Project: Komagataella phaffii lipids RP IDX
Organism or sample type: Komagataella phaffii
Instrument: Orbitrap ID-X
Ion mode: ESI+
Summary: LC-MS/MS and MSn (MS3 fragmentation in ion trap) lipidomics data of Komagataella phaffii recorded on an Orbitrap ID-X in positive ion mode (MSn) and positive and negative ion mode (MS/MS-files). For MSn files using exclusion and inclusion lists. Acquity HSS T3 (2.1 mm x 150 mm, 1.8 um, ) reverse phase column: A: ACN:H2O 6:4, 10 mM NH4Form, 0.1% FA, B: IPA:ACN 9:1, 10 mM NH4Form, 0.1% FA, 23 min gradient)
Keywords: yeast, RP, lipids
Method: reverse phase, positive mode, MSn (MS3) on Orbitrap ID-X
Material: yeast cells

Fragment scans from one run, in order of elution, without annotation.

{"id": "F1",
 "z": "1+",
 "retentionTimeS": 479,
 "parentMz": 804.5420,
 "productMz": [621.558, 745.566, 620.532, 147.001, 744.561, 599.483, 619.424, 147.828, 743.651, 598.426, 746.660, 745.985, 621.146, 597.471, 597.827, 622.361, 503.514, 599.833],
 "rel": [100, 74, 31, 30, 27, 16, 7, 5, 5, 4, 4, 4, 3, 3, 3, 3, 2, 2]}

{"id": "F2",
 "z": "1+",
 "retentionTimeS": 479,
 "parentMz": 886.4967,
 "productMz": [818.551, 759.470, 802.640, 743.459, 619.519, 163.037, 597.332, 819.411, 146.982, 636.334, 373.778, 619.999, 743.980, 635.765, 759.837, 465.504, 760.210, 620.977],
 "rel": [100, 44, 41, 16, 9, 9, 8, 8, 7, 5, 4, 4, 4, 4, 3, 3, 3, 3]}

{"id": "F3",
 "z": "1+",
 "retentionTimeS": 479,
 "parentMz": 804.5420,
 "productMz": [745.541, 621.564, 744.535, 620.596, 619.520, 746.578, 622.623, 743.552],
 "rel": [100, 44, 19, 11, 4, 4, 2, 2]}

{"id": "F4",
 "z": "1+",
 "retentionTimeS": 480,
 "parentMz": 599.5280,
 "productMz": [95.090, 93.042, 109.115, 123.153, 121.078, 82.118, 96.093, 79.062, 94.047, 119.136, 91.122, 147.109, 134.133, 106.015, 137.035, 110.123, 80.014, 172.170],
 "rel": [100, 74, 28, 27, 26, 25, 19, 15, 13, 12, 10, 10, 10, 7, 7, 7, 7, 7]}

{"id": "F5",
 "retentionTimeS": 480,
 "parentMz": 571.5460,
 "productMz": [81.059, 95.125, 121.116, 79.038, 93.129, 109.134, 133.113, 135.147, 104.983, 83.021, 123.093, 91.073, 107.023, 161.104, 119.089, 111.037, 263.023, 99.116],
 "rel": [100, 81, 56, 27, 26, 26, 25, 22, 20, 16, 16, 11, 11, 9, 8, 7, 6, 6]}

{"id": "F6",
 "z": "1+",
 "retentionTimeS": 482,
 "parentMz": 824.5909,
 "productMz": [184.046, 780.646, 781.644, 781.159, 824.592],
 "rel": [100, 85, 5, 4, 2]}

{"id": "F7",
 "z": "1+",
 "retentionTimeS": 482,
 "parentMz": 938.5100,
 "productMz": [802.648, 619.539, 743.523, 146.966, 803.703, 597.492, 803.259, 744.505, 870.387, 620.601, 802.162],
 "rel": [100, 43, 36, 14, 13, 5, 4, 4, 3, 2, 2]}

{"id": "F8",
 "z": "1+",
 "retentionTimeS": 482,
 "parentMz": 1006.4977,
 "productMz": [802.597, 743.527, 619.492, 803.630, 146.918, 620.140, 620.552, 870.472, 597.376, 597.703, 598.531, 524.381, 494.454, 822.454],
 "rel": [100, 31, 24, 14, 13, 6, 6, 5, 5, 4, 3, 3, 3, 2]}

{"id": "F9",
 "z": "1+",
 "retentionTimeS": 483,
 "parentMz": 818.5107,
 "productMz": [759.493, 162.910, 635.467, 597.536, 760.885, 760.478],
 "rel": [100, 22, 9, 4, 2, 2]}

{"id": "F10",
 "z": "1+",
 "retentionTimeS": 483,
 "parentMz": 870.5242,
 "productMz": [802.617, 619.552, 743.461, 146.979, 597.484, 803.567, 620.394, 744.539],
 "rel": [100, 52, 40, 13, 8, 7, 4, 2]}

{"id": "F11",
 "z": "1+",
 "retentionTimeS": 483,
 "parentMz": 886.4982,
 "productMz": [818.529, 759.483, 802.614, 743.423, 619.388, 619.832, 162.957, 760.102, 500.328, 763.483, 146.955, 723.044, 760.516, 598.611, 819.772, 776.484, 221.146, 502.359],
 "rel": [100, 50, 24, 20, 14, 9, 7, 7, 6, 4, 4, 4, 3, 3, 3, 3, 3, 3]}

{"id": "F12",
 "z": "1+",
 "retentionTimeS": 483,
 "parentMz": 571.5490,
 "productMz": [95.111, 80.965, 109.072, 121.080, 107.072, 135.157, 97.072, 123.124, 79.067, 133.170, 90.990, 172.997, 119.125, 111.128, 161.115, 130.998, 148.941, 159.075],
 "rel": [100, 96, 62, 59, 38, 36, 36, 34, 28, 16, 13, 11, 10, 8, 7, 7, 7, 5]}

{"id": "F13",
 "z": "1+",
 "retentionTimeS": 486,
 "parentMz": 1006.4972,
 "productMz": [802.601, 743.544, 619.466, 803.569, 146.857, 803.114, 744.579, 620.506, 802.201, 818.497, 827.636, 804.482, 744.939],
 "rel": [100, 36, 31, 13, 7, 6, 6, 5, 4, 3, 3, 2, 2]}

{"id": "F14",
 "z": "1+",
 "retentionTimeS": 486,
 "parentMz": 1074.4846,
 "productMz": [802.601, 619.482, 743.571, 803.217, 870.569, 146.965, 803.681, 871.584, 864.520, 597.622, 661.297],
 "rel": [100, 22, 16, 9, 6, 5, 4, 3, 3, 2, 2]}

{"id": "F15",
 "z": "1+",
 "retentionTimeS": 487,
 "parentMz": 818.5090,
 "productMz": [759.539, 162.923, 635.469, 597.581, 760.481],
 "rel": [100, 27, 9, 7, 6]}

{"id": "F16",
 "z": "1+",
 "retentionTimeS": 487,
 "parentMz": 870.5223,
 "productMz": [802.612, 619.527, 743.509, 146.977, 803.613, 597.521, 803.078, 802.061, 620.108],
 "rel": [100, 37, 32, 8, 8, 5, 4, 2, 2]}

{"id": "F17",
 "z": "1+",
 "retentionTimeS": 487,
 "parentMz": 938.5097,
 "productMz": [802.631, 619.485, 743.538, 146.948, 597.475, 803.477, 744.622, 620.427, 818.698, 803.111],
 "rel": [100, 40, 37, 9, 9, 9, 5, 4, 2, 2]}

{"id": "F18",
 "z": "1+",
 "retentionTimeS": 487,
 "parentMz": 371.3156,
 "productMz": [129.082, 111.052, 146.989, 101.037, 71.046, 259.250, 284.822, 228.207, 269.062, 353.215, 268.004, 354.871, 285.146, 164.976, 90.895, 188.860],
 "rel": [100, 60, 40, 20, 14, 9, 5, 5, 5, 4, 4, 3, 3, 3, 3, 3]}

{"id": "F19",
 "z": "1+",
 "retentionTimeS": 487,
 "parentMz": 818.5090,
 "productMz": [162.955, 759.432, 597.485, 547.566, 622.395, 459.182, 258.990, 251.994, 150.136, 111.850, 259.965, 215.904, 246.010, 115.065, 122.003, 100.111, 99.039],
 "rel": [100, 10, 10, 5, 4, 4, 4, 4, 3, 3, 3, 3, 3, 3, 2, 2, 2]}

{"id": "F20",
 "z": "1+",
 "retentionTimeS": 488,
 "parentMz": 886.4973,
 "productMz": [759.524, 818.724, 802.598, 818.393, 743.590, 162.882, 619.724, 635.607, 597.742, 866.402, 761.002, 636.366, 803.677, 459.364, 488.680, 465.155, 431.763, 744.466],
 "rel": [100, 98, 92, 84, 27, 15, 13, 13, 10, 8, 8, 6, 5, 5, 5, 5, 5, 4]}

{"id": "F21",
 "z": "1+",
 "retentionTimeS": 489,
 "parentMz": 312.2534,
 "productMz": [183.099, 121.087, 88.986, 165.137, 99.074, 238.893, 252.102, 259.250, 108.102, 175.198, 295.002, 219.013, 184.088, 103.043, 263.176, 217.083, 203.011, 172.018],
 "rel": [100, 20, 17, 16, 13, 12, 9, 8, 7, 5, 5, 4, 4, 4, 4, 4, 4, 3]}

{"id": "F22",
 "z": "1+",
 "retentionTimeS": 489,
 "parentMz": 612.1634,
 "productMz": [355.078, 281.025, 297.047, 298.975, 370.950, 223.011, 401.036, 466.126, 414.911, 323.202, 298.251, 145.070, 419.123, 282.793, 176.909, 532.421, 297.698, 210.941],
 "rel": [100, 68, 56, 51, 26, 23, 22, 20, 15, 15, 14, 13, 12, 11, 11, 11, 10, 10]}

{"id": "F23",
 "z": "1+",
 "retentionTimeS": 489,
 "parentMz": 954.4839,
 "productMz": [802.625, 818.486, 619.544, 803.160, 759.535, 818.803, 599.536, 802.252, 162.920, 743.474, 826.501, 760.934, 805.139, 760.476, 152.117, 620.400, 803.825, 742.854],
 "rel": [100, 75, 74, 33, 32, 19, 18, 17, 17, 17, 14, 13, 13, 12, 11, 10, 10, 9]}

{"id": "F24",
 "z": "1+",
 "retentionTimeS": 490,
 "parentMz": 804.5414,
 "productMz": [621.590, 745.483, 146.955, 620.573, 598.628, 599.545, 744.515, 619.528, 747.019, 744.980, 184.164, 746.516, 622.474, 802.711, 120.870, 176.121, 747.533, 463.282],
 "rel": [100, 78, 41, 29, 15, 11, 9, 4, 4, 3, 3, 3, 3, 2, 2, 2, 2, 2]}

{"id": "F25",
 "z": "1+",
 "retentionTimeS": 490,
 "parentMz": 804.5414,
 "productMz": [745.542, 621.536, 744.555, 620.558, 746.635, 619.626, 622.397, 743.483],
 "rel": [100, 45, 17, 13, 5, 4, 3, 2]}

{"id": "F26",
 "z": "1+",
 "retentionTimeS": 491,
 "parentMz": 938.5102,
 "productMz": [802.592, 619.501, 743.471, 802.936, 803.617, 744.472, 146.969, 597.357, 620.159, 465.289, 620.889, 803.239],
 "rel": [100, 40, 30, 18, 10, 10, 7, 4, 4, 3, 3, 2]}

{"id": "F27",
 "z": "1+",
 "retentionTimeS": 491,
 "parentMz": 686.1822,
 "productMz": [355.098, 371.021, 284.958, 429.002, 223.081, 299.059, 429.512, 281.038, 297.297, 224.989, 148.943, 475.071, 286.175, 445.090, 167.033],
 "rel": [100, 58, 14, 13, 12, 11, 7, 5, 4, 4, 3, 3, 2, 2, 2]}

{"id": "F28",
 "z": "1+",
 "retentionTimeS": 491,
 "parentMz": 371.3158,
 "productMz": [128.955, 111.047, 147.065, 259.219, 355.246, 241.105, 71.032, 325.160, 285.054, 268.279, 228.052, 90.943, 133.166, 161.912, 354.859],
 "rel": [100, 48, 32, 9, 7, 7, 6, 5, 5, 4, 3, 3, 2, 2, 2]}

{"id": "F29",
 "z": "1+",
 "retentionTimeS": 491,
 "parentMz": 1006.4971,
 "productMz": [802.642, 619.515, 743.486, 743.919, 803.502, 620.538, 743.053, 854.799, 744.468, 804.545, 871.793, 759.490, 818.617, 620.079, 146.856],
 "rel": [100, 34, 23, 11, 9, 7, 6, 5, 5, 4, 4, 3, 3, 3, 3]}

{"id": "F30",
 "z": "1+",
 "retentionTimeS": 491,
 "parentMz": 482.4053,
 "productMz": [283.203, 133.007, 465.539, 89.033, 177.049, 220.906, 283.770, 400.272, 434.467, 329.110, 239.162, 227.128, 363.650, 419.284, 130.967, 282.836, 466.195, 71.062],
 "rel": [100, 20, 19, 17, 11, 9, 5, 4, 4, 3, 3, 3, 3, 3, 3, 3, 2, 2]}

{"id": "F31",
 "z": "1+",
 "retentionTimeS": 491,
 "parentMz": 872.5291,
 "productMz": [804.550, 804.984, 744.408, 575.862, 621.450, 507.173, 805.334, 806.692, 504.780, 598.116, 467.113, 653.725, 146.972, 805.697, 556.803, 105.129, 620.539, 804.048],
 "rel": [100, 12, 11, 10, 9, 8, 8, 8, 7, 7, 6, 5, 5, 5, 4, 4, 4, 4]}

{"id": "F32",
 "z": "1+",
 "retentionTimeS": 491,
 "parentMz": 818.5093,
 "productMz": [759.495, 162.845, 760.065, 635.370, 760.579, 528.136],
 "rel": [100, 20, 8, 8, 4, 4]}

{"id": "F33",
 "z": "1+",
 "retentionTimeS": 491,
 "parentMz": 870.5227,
 "productMz": [802.610, 619.560, 743.568, 803.634, 146.835, 597.574, 802.094],
 "rel": [100, 56, 26, 10, 9, 5, 2]}

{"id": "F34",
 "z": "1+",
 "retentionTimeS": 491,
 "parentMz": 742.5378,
 "productMz": [619.561, 462.270, 573.472, 618.359, 725.414, 490.207, 599.225, 461.931, 559.507, 490.543, 668.596, 606.775, 508.390, 674.726, 488.184, 474.406, 517.035, 494.020],
 "rel": [100, 34, 25, 23, 21, 12, 11, 11, 10, 9, 9, 8, 8, 8, 7, 7, 7, 7]}

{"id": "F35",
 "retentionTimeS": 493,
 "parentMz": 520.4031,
 "productMz": [184.014, 104.128, 124.903, 86.034, 82.903],
 "rel": [100, 46, 16, 10, 5]}

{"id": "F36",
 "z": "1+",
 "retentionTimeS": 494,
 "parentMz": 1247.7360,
 "productMz": [1214.863, 802.542, 1152.350, 619.518, 1054.104, 803.633, 923.651, 193.078, 1216.185, 1158.302, 780.534, 1010.677, 981.492, 778.781, 881.653, 549.937, 1203.845, 1052.807],
 "rel": [100, 16, 12, 11, 7, 7, 7, 7, 6, 6, 6, 6, 5, 5, 5, 4, 4, 4]}

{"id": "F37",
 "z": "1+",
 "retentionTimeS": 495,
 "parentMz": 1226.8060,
 "productMz": [259.169, 802.531, 331.993, 828.855, 361.363, 309.873, 325.323, 202.906, 135.099, 122.118],
 "rel": [100, 31, 20, 18, 18, 18, 18, 17, 12, 11]}

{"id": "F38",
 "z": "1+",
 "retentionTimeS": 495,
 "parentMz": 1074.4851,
 "productMz": [802.585, 619.617, 743.587, 147.018, 803.547, 621.222, 843.191, 870.912, 717.199, 619.306, 575.519, 938.359, 597.862, 898.012, 463.458, 265.018, 810.894, 620.082],
 "rel": [100, 29, 20, 11, 10, 7, 4, 4, 4, 4, 4, 3, 3, 3, 2, 2, 2, 2]}

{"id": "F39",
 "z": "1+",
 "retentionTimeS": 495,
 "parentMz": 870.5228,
 "productMz": [802.591, 743.608, 619.595, 146.968, 597.732, 803.898, 803.525, 802.100, 744.166, 620.815],
 "rel": [100, 28, 26, 10, 9, 5, 4, 3, 2, 2]}

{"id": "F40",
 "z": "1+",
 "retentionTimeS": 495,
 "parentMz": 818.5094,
 "productMz": [759.528, 162.882, 635.554, 521.524, 567.295, 614.070, 760.555],
 "rel": [100, 16, 7, 4, 3, 3, 2]}

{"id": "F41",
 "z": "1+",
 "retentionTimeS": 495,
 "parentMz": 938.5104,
 "productMz": [802.612, 743.515, 619.569, 597.621, 146.900, 704.664, 669.946, 750.947, 620.573, 420.884, 804.407],
 "rel": [100, 46, 41, 10, 7, 3, 3, 3, 2, 2, 2]}

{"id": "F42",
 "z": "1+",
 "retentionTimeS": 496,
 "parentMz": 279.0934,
 "productMz": [223.158, 148.998, 251.092, 200.967, 232.928, 195.071, 219.010, 80.980, 87.080, 159.068, 179.092, 166.798, 262.258, 220.104, 207.114],
 "rel": [100, 87, 49, 38, 37, 35, 31, 19, 16, 12, 11, 11, 11, 9, 7]}

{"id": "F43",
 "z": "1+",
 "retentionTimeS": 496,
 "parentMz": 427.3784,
 "productMz": [427.383, 71.025, 101.002, 129.068, 134.882, 84.979, 185.157, 345.335, 164.852, 174.907, 381.449, 328.857, 156.923, 303.237, 410.343, 73.943, 98.071, 359.190],
 "rel": [100, 30, 17, 9, 8, 7, 6, 6, 5, 5, 5, 5, 4, 4, 4, 4, 3, 3]}

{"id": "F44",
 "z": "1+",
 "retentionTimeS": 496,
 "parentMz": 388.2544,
 "productMz": [128.997, 371.126, 133.059, 111.007, 146.887, 89.014, 221.078, 342.143, 161.053, 70.996, 215.129, 327.287, 265.024, 285.223, 259.164],
 "rel": [100, 75, 67, 55, 29, 16, 14, 14, 13, 12, 12, 10, 10, 9, 4]}

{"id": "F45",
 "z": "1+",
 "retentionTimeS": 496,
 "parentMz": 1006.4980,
 "productMz": [802.585, 743.475, 619.381, 619.950, 146.978, 803.488, 597.475, 359.143, 361.053, 805.655, 924.830, 578.983, 361.417, 620.281, 811.753, 744.646, 405.767, 938.362],
 "rel": [100, 55, 41, 12, 11, 10, 8, 7, 6, 5, 5, 5, 5, 4, 4, 4, 4, 4]}

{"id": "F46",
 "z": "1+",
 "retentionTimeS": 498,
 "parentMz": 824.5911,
 "productMz": [184.052, 780.596, 597.656, 781.122, 781.716, 228.139, 359.016, 597.142, 620.639, 354.771, 756.352, 802.519, 353.047, 211.247],
 "rel": [100, 56, 12, 6, 5, 3, 3, 3, 3, 2, 2, 2, 2, 2]}

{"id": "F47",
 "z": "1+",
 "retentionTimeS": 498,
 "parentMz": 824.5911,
 "productMz": [780.651, 766.631, 737.468, 756.720, 597.563, 779.785, 766.274, 764.642, 781.492, 738.070],
 "rel": [100, 30, 14, 7, 5, 3, 2, 2, 2, 2]}

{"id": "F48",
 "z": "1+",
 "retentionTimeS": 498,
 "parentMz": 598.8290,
 "productMz": [81.071, 95.111, 93.125, 121.125, 107.097, 109.129, 79.074, 135.133, 133.116, 105.130, 97.099, 91.083, 119.103, 83.109, 123.115, 147.121, 131.140, 149.126],
 "rel": [100, 93, 61, 49, 47, 42, 41, 26, 23, 21, 20, 20, 20, 19, 17, 15, 12, 10]}

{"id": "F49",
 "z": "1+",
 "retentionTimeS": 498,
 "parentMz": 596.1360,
 "productMz": [81.061, 95.132, 121.134, 107.058, 104.966, 109.042, 78.981, 133.124, 91.046, 123.136, 130.999, 147.061, 159.036, 161.125, 149.113, 111.140, 99.064, 76.929],
 "rel": [100, 80, 62, 51, 38, 28, 27, 19, 19, 18, 17, 14, 8, 8, 6, 3, 3, 3]}

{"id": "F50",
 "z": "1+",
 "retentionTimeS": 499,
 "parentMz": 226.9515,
 "productMz": [90.984, 85.030, 125.975, 143.953, 102.961, 158.896, 121.070, 167.159, 145.018, 122.939, 162.918, 182.107, 209.220, 130.905, 72.949, 125.119, 148.969, 107.005],
 "rel": [100, 24, 16, 9, 9, 8, 6, 6, 6, 5, 4, 4, 4, 3, 3, 3, 2, 2]}

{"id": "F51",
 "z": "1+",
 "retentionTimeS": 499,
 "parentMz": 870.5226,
 "productMz": [802.613, 619.529, 743.479, 597.451, 146.932, 394.869, 802.254, 803.095, 804.592, 803.500, 745.178, 502.191, 801.823, 544.803, 246.868, 312.952],
 "rel": [100, 39, 30, 13, 9, 9, 8, 7, 6, 4, 3, 3, 3, 2, 2, 2]}

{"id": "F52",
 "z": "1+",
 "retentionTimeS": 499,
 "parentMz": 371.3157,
 "productMz": [129.005, 146.990, 111.019, 71.038, 101.141, 355.012, 268.322, 309.304, 329.280, 89.089, 285.008, 91.096, 241.209, 298.348, 138.974, 253.048, 258.923, 130.008],
 "rel": [100, 97, 69, 22, 20, 16, 15, 11, 10, 8, 8, 7, 6, 5, 4, 4, 4, 4]}

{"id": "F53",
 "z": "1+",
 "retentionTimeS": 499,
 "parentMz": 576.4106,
 "productMz": [559.408, 89.072, 277.257, 447.274, 559.780, 133.040, 211.075, 559.082, 220.917, 319.210, 254.900, 479.396, 230.844, 446.364, 237.089, 253.244, 561.486, 229.787],
 "rel": [100, 94, 89, 72, 70, 46, 30, 26, 25, 23, 19, 18, 18, 17, 15, 15, 14, 13]}

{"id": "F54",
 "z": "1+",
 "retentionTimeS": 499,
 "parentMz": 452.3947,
 "productMz": [239.115, 435.323, 89.106, 133.051, 316.984, 227.031, 144.927, 105.050, 338.874, 422.658, 177.132, 317.345, 163.127, 380.931, 329.208, 319.175, 406.659, 255.128],
 "rel": [100, 33, 31, 29, 20, 16, 10, 10, 10, 8, 8, 7, 7, 6, 6, 6, 5, 5]}

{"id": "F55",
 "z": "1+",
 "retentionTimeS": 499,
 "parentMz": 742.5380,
 "productMz": [518.589, 675.139, 725.511, 711.245, 683.164, 562.731, 461.375, 650.658, 619.878, 619.538, 674.799, 462.086, 604.724, 538.858, 437.206, 462.402, 648.844, 541.596],
 "rel": [100, 91, 84, 82, 81, 71, 70, 70, 69, 62, 60, 59, 51, 42, 39, 38, 38, 38]}

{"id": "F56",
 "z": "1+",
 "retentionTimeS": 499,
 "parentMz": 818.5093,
 "productMz": [759.587, 162.864, 759.251, 597.489, 697.321, 634.048, 354.954, 761.198, 682.349, 796.963, 433.908, 222.881, 636.858, 760.208, 563.272, 539.729, 444.954, 743.506],
 "rel": [100, 23, 12, 12, 7, 5, 5, 5, 5, 4, 3, 3, 3, 3, 3, 3, 2, 2]}

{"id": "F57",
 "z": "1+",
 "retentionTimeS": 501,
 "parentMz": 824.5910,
 "productMz": [184.113, 780.611, 597.537, 781.037, 766.605, 780.277, 781.688, 447.870],
 "rel": [100, 52, 19, 8, 5, 3, 2, 2]}

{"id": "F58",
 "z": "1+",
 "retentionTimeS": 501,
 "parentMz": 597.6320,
 "productMz": [81.060, 95.120, 93.123, 107.089, 121.149, 79.042, 135.147, 133.117, 119.105, 123.131, 91.038, 105.108, 83.075, 97.074, 149.130, 147.066, 161.063, 145.180],
 "rel": [100, 92, 66, 44, 44, 38, 26, 21, 19, 19, 18, 18, 17, 15, 10, 10, 9, 9]}

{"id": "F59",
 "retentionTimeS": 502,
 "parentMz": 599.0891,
 "productMz": [81.079, 95.064, 93.104, 107.093, 79.023, 109.146, 121.012, 91.063, 135.086, 123.123, 83.045, 96.060, 82.027, 105.067, 147.127, 122.062, 133.172, 134.139],
 "rel": [100, 93, 79, 61, 59, 44, 44, 27, 25, 24, 24, 23, 22, 21, 16, 16, 14, 14]}

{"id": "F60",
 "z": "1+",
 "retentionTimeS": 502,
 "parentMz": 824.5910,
 "productMz": [780.586, 766.579, 737.494, 781.032, 765.449, 597.590, 756.615, 767.193, 782.387, 688.789, 779.099, 764.683, 765.960],
 "rel": [100, 61, 13, 5, 5, 4, 4, 3, 3, 3, 2, 2, 2]}

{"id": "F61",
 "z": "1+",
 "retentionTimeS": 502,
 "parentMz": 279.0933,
 "productMz": [148.905, 251.026, 222.938, 57.012, 218.896, 166.969, 58.984, 233.077, 201.221, 251.945, 85.106, 205.159, 121.090, 80.974, 90.996],
 "rel": [100, 96, 64, 48, 26, 16, 16, 14, 13, 13, 9, 8, 8, 8, 5]}

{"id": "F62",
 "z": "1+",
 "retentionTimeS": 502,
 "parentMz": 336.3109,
 "productMz": [150.994, 89.049, 177.198, 132.991, 319.118, 283.083, 90.992, 134.929, 231.233, 277.140, 163.072],
 "rel": [100, 40, 14, 11, 8, 7, 7, 7, 6, 6, 5]}

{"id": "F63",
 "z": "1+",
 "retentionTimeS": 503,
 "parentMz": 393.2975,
 "productMz": [195.185, 133.094, 377.231, 376.048, 253.078, 367.030, 112.127, 244.011, 88.864, 123.161, 334.072, 169.994, 107.094, 193.898, 71.085, 377.731, 145.974, 83.114],
 "rel": [100, 25, 17, 16, 5, 5, 5, 5, 5, 4, 4, 4, 4, 4, 3, 3, 3, 3]}

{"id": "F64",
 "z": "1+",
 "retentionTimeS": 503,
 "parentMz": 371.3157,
 "productMz": [129.101, 147.009, 111.024, 101.029, 71.044, 354.857, 259.152, 268.119, 285.061, 165.138, 129.864, 311.305, 203.004, 83.107, 68.941, 354.339],
 "rel": [100, 73, 53, 27, 16, 8, 6, 6, 6, 3, 3, 2, 2, 2, 2, 2]}

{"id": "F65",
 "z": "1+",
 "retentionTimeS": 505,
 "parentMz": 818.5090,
 "productMz": [759.463, 597.456, 562.445, 394.196, 635.555, 803.675, 105.020, 224.976, 546.048, 782.279, 621.338, 445.211, 226.897, 443.276],
 "rel": [100, 20, 18, 13, 12, 11, 7, 7, 6, 6, 5, 5, 4, 4]}

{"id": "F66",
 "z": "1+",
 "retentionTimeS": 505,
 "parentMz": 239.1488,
 "productMz": [88.874, 133.178, 220.991, 177.097, 123.078, 203.237, 91.029, 196.932, 74.054],
 "rel": [100, 93, 23, 23, 23, 21, 20, 15, 14]}

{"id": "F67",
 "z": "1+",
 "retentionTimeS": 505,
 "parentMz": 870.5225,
 "productMz": [802.592, 619.520, 597.441, 743.416, 146.922, 744.018, 620.009, 803.081, 803.748, 597.835, 481.673, 282.997],
 "rel": [100, 45, 11, 11, 7, 5, 5, 4, 4, 3, 3, 2]}

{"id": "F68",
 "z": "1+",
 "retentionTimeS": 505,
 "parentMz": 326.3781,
 "productMz": [183.068, 186.157, 309.181, 280.133, 284.087, 308.216, 291.233, 266.122, 197.138, 279.213, 187.060, 229.140, 281.126, 215.180, 232.940, 228.144, 251.245, 279.713],
 "rel": [100, 78, 76, 43, 32, 26, 16, 14, 14, 14, 12, 11, 10, 9, 9, 9, 9, 8]}

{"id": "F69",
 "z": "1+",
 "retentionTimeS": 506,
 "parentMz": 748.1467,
 "productMz": [491.131, 417.254, 416.144, 489.142, 222.988, 490.019, 224.999, 562.616, 563.482, 415.212, 713.381, 357.003, 433.065, 730.286, 403.005, 400.967, 167.066, 208.912],
 "rel": [100, 45, 33, 30, 28, 27, 23, 22, 21, 19, 16, 15, 15, 12, 12, 12, 11, 11]}

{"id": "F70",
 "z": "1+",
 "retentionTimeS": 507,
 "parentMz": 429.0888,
 "productMz": [358.880, 341.040, 148.960, 358.167, 412.372, 368.246, 317.294, 326.309, 167.028, 139.169, 140.872, 343.014, 321.086],
 "rel": [100, 49, 14, 10, 7, 7, 5, 5, 4, 3, 3, 3, 3]}

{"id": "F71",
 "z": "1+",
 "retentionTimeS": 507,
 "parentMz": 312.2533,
 "productMz": [182.988, 295.128, 294.366, 165.171, 271.288, 277.253, 98.068, 133.018, 139.184, 283.917, 235.055, 224.216, 87.047],
 "rel": [100, 14, 13, 11, 11, 11, 8, 7, 7, 7, 6, 5, 4]}

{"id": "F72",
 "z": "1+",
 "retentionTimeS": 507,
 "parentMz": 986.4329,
 "productMz": [782.506, 783.508, 850.417, 986.429, 783.179, 798.546, 831.825, 360.804, 765.363, 723.377, 902.400, 782.828, 539.312, 803.745, 918.469],
 "rel": [100, 18, 16, 10, 9, 7, 6, 5, 4, 4, 3, 3, 3, 3, 3]}

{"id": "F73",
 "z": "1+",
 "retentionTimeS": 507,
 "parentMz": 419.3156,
 "productMz": [149.036, 85.064, 71.073, 282.926, 102.947, 97.087, 283.316, 166.899, 223.073],
 "rel": [100, 47, 46, 18, 17, 10, 7, 7, 5]}

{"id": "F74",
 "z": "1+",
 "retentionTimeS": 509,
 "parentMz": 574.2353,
 "productMz": [429.145, 358.962, 341.057, 225.031, 223.183, 148.938, 324.982, 428.684],
 "rel": [100, 32, 13, 5, 3, 3, 2, 2]}
